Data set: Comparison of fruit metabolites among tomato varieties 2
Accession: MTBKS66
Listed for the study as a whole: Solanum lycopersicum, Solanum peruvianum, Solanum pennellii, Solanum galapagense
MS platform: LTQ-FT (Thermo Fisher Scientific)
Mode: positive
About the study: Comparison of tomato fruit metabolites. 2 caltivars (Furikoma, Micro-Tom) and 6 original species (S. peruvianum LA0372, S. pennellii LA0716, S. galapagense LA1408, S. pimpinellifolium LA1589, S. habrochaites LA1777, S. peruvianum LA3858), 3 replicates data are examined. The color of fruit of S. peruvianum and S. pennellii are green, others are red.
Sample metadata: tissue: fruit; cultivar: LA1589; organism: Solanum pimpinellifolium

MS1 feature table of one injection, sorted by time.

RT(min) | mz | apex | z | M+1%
7.77 | 379.038 | 4.8e4 | - | -
7.77 | 1002.439 | 1.2e4 | - | -
7.77 | 610.293 | 7.9e3 | - | -
7.77 | 230.987 | 6.6e3 | - | -
7.80 | 245.077 | 1.8e4 | - | -
7.80 | 378.038 | 1.8e4 | - | -
7.80 | 437.971 | 1.1e4 | - | -
7.80 | 308.021 | 1.1e4 | - | -
7.80 | 256.043 | 1.1e4 | - | -
7.80 | 168.065 | 9.4e3 | - | -
7.82 | 195.087 | 1.9e4 | - | -
7.85 | 238.092 | 1.5e4 | - | -
7.85 | 231.993 | 1.0e4 | - | -
7.88 | 438.980 | 3.2e4 | - | -
7.91 | 193.034 | 5.6e4 | - | -
7.91 | 786.140 | 1.7e4 | - | -
7.91 | 609.290 | 1.5e4 | - | -
7.94 | 801.306 | 1.8e4 | - | -
7.94 | 195.088 | 1.8e4 | - | -
7.94 | 437.972 | 1.4e4 | - | -
7.94 | 391.283 | 9.8e3 | - | -
7.94 | 604.047 | 9.6e3 | - | -
7.97 | 500.048 | 3.5e4 | - | -
7.97 | 596.060 | 2.9e4 | - | -
7.97 | 404.034 | 2.7e4 | - | -
7.97 | 619.056 | 1.2e4 | - | -
7.97 | 596.051 | 8.6e3 | - | -
8.00 | 770.117 | 9.5e3 | - | -
8.00 | 215.016 | 7.0e3 | - | -
8.00 | 380.036 | 6.6e3 | - | -
8.03 | 540.611 | 2.4e4 | - | -
8.03 | 599.056 | 1.5e4 | - | -
8.03 | 407.043 | 1.4e4 | - | -
8.03 | 500.549 | 1.0e4 | - | -
8.03 | 1098.448 | 6.6e3 | - | -
8.03 | 810.373 | 5.2e3 | - | -
8.06 | 193.034 | 6.8e4 | - | -
8.06 | 238.092 | 1.9e4 | - | -
8.06 | 769.096 | 4.5e3 | - | -
8.09 | 402.087 | 5.8e4 | - | -
8.09 | 577.087 | 2.4e4 | - | -
8.09 | 631.007 | 2.0e4 | - | -
8.09 | 1257.690 | 6.5e3 | - | -
8.12 | 193.034 | 7.7e4 | - | -
8.12 | 385.061 | 6.7e4 | 1 | 13
8.12 | 249.206 | 4.8e4 | - | -
8.12 | 769.113 | 3.4e4 | - | -
8.12 | 1153.165 | 1.9e4 | 2 | 83
8.15 | 324.207 | 1.2e4 | - | -
8.18 | 286.103 | 2.7e4 | - | -
8.18 | 1249.177 | 1.6e4 | 2 | 87
8.18 | 204.087 | 1.5e4 | - | -
8.18 | 403.091 | 7.8e3 | - | -
8.18 | 366.284 | 7.7e3 | - | -
8.18 | 253.092 | 6.5e3 | - | -
8.21 | 245.077 | 2.8e4 | - | -
8.21 | 159.113 | 1.6e4 | - | -
8.21 | 232.988 | 1.2e4 | - | -
8.21 | 596.562 | 1.2e4 | - | -
8.21 | 231.993 | 1.0e4 | - | -
8.24 | 376.041 | 1.7e4 | - | -
8.24 | 437.103 | 1.1e4 | - | -
8.27 | 402.087 | 5.3e4 | - | -
8.27 | 195.088 | 2.2e4 | - | -
8.27 | 407.031 | 7.4e3 | - | -
8.30 | 310.113 | 6.6e4 | - | -
8.33 | 250.209 | 1.1e4 | - | -
8.33 | 793.071 | 9.2e3 | - | -
8.33 | 596.563 | 8.4e3 | - | -
8.36 | 308.091 | 3.9e4 | - | -
8.36 | 159.113 | 1.9e4 | - | -
8.36 | 366.285 | 1.2e4 | - | -
8.36 | 1099.456 | 7.5e3 | - | -
8.39 | 193.035 | 6.1e3 | - | -
8.42 | 407.043 | 1.1e4 | - | -
8.42 | 218.066 | 1.1e4 | - | -
8.45 | 601.045 | 2.1e4 | - | -
8.45 | 340.123 | 1.4e4 | - | -
8.48 | 245.077 | 2.7e4 | - | -
8.48 | 305.087 | 1.0e4 | - | -
8.48 | 380.036 | 5.5e3 | - | -
8.50 | 380.032 | 9.0e4 | - | -
8.50 | 409.019 | 4.6e4 | - | -
8.50 | 249.207 | 3.7e4 | - | -
8.50 | 802.310 | 1.1e4 | - | -
8.50 | 619.043 | 8.5e3 | - | -
8.53 | 210.061 | 6.2e4 | - | -
8.53 | 391.284 | 1.2e4 | - | -
8.56 | 907.429 | 1.5e4 | - | -
8.56 | 277.103 | 1.4e4 | - | -
8.59 | 193.034 | 3.0e4 | - | -
8.59 | 309.997 | 1.3e4 | - | -
8.62 | 906.928 | 2.8e4 | - | -
8.62 | 249.197 | 3.5e3 | - | -
8.65 | 230.990 | 8.5e4 | - | -
8.65 | 404.034 | 1.6e4 | - | -
8.65 | 250.038 | 1.6e4 | - | -
8.68 | 609.290 | 2.1e4 | - | -
8.68 | 143.118 | 8.5e3 | - | -
8.68 | 308.021 | 7.9e3 | - | -
8.70 | 234.061 | 6.3e4 | - | -
8.70 | 193.034 | 2.5e4 | - | -
8.70 | 500.117 | 1.4e4 | - | -
8.73 | 906.426 | 2.9e4 | - | -
8.73 | 168.065 | 8.7e3 | - | -
8.76 | 236.184 | 2.7e4 | - | -
8.76 | 277.103 | 2.5e4 | - | -
8.76 | 286.103 | 2.3e4 | - | -
8.76 | 604.620 | 5.5e3 | - | -
8.79 | 218.066 | 1.6e4 | - | -
8.79 | 325.043 | 8.2e3 | - | -
8.79 | 148.043 | 8.0e3 | - | -
8.82 | 249.206 | 4.5e4 | - | -
8.82 | 266.232 | 1.6e4 | - | -
8.82 | 378.042 | 6.2e3 | - | -
8.82 | 172.170 | 4.1e3 | - | -
8.85 | 308.091 | 7.3e4 | - | -
8.85 | 540.946 | 1.6e4 | - | -
8.87 | 294.264 | 2.6e4 | - | -
8.87 | 195.088 | 1.9e4 | - | -
8.87 | 207.159 | 1.2e4 | - | -
8.90 | 266.232 | 1.7e4 | - | -
8.90 | 189.069 | 8.2e3 | - | -
8.93 | 150.058 | 1.7e4 | - | -
8.93 | 324.207 | 1.2e4 | - | -
8.93 | 541.280 | 6.2e3 | - | -
8.96 | 409.019 | 3.4e4 | 1 | 15
8.96 | 218.066 | 2.1e4 | - | -
8.96 | 198.185 | 1.7e4 | - | -
8.96 | 204.087 | 1.3e4 | - | -
8.96 | 163.060 | 1.2e4 | - | -
8.96 | 177.039 | 1.1e4 | - | -
8.96 | 239.212 | 5.6e3 | - | -
8.96 | 191.085 | 5.3e3 | - | -
8.99 | 236.184 | 2.9e4 | - | -
8.99 | 407.043 | 7.0e3 | - | -
9.01 | 385.061 | 1.1e4 | - | -
9.01 | 238.092 | 6.9e3 | - | -
9.01 | 250.209 | 6.5e3 | - | -
9.04 | 322.076 | 2.9e4 | - | -
9.04 | 454.130 | 1.0e4 | - | -
9.04 | 391.284 | 9.6e3 | - | -
9.07 | 245.077 | 2.5e4 | - | -
9.07 | 438.980 | 1.6e4 | - | -
9.07 | 287.221 | 5.0e3 | - | -
9.10 | 286.103 | 2.1e4 | - | -
9.10 | 380.041 | 5.0e3 | - | -
9.13 | 195.088 | 1.8e4 | - | -
9.13 | 309.997 | 1.1e4 | - | -
9.13 | 256.043 | 8.1e3 | - | -
9.15 | 171.076 | 7.2e4 | - | -
9.15 | 259.092 | 4.5e4 | - | -
9.15 | 1102.665 | 6.8e3 | - | -
9.15 | 376.045 | 5.0e3 | - | -
9.15 | 379.032 | 4.7e3 | - | -
9.18 | 294.264 | 2.8e4 | - | -
9.18 | 325.113 | 1.0e4 | - | -
9.24 | 210.061 | 3.0e4 | - | -
9.24 | 610.259 | 7.6e3 | - | -
9.24 | 625.274 | 4.8e3 | - | -
9.27 | 374.119 | 1.4e4 | - | -
9.27 | 818.410 | 1.4e4 | - | -
9.30 | 230.990 | 4.1e4 | - | -
9.30 | 171.077 | 1.0e4 | - | -
9.30 | 394.329 | 8.2e3 | - | -
9.30 | 224.185 | 6.2e3 | - | -
9.30 | 322.080 | 5.7e3 | - | -
9.36 | 259.094 | 1.4e4 | - | -
9.38 | 204.086 | 1.1e4 | - | -
9.38 | 810.432 | 7.4e3 | - | -
9.38 | 538.061 | 6.5e3 | - | -
9.41 | 195.088 | 1.6e4 | - | -
9.41 | 540.944 | 1.0e4 | - | -
9.41 | 168.065 | 7.2e3 | - | -
9.44 | 249.206 | 3.7e4 | - | -
9.44 | 609.298 | 6.8e3 | - | -
9.50 | 339.103 | 1.7e4 | - | -
9.50 | 423.016 | 1.1e4 | - | -
9.53 | 294.263 | 2.3e4 | - | -
9.53 | 207.159 | 1.1e4 | - | -
9.53 | 374.119 | 9.8e3 | - | -
9.53 | 148.060 | 7.3e3 | - | -
9.56 | 287.221 | 1.2e4 | - | -
9.56 | 356.137 | 8.7e3 | - | -
9.56 | 810.932 | 8.6e3 | - | -
9.56 | 143.118 | 8.1e3 | - | -
9.56 | 322.072 | 7.2e3 | - | -
9.56 | 377.034 | 5.2e3 | - | -
9.59 | 236.184 | 2.6e4 | - | -
9.59 | 611.286 | 2.1e4 | - | -
9.59 | 210.061 | 2.0e4 | - | -
9.59 | 204.086 | 1.4e4 | - | -
9.59 | 394.321 | 8.4e3 | - | -
9.61 | 417.022 | 5.9e3 | - | -
9.64 | 811.916 | 2.7e4 | - | -
9.67 | 379.038 | 4.4e4 | 1 | 12
9.67 | 249.206 | 3.6e4 | - | -
9.67 | 610.273 | 2.1e4 | - | -
9.67 | 818.911 | 1.2e4 | - | -
9.67 | 1118.718 | 1.2e4 | - | -
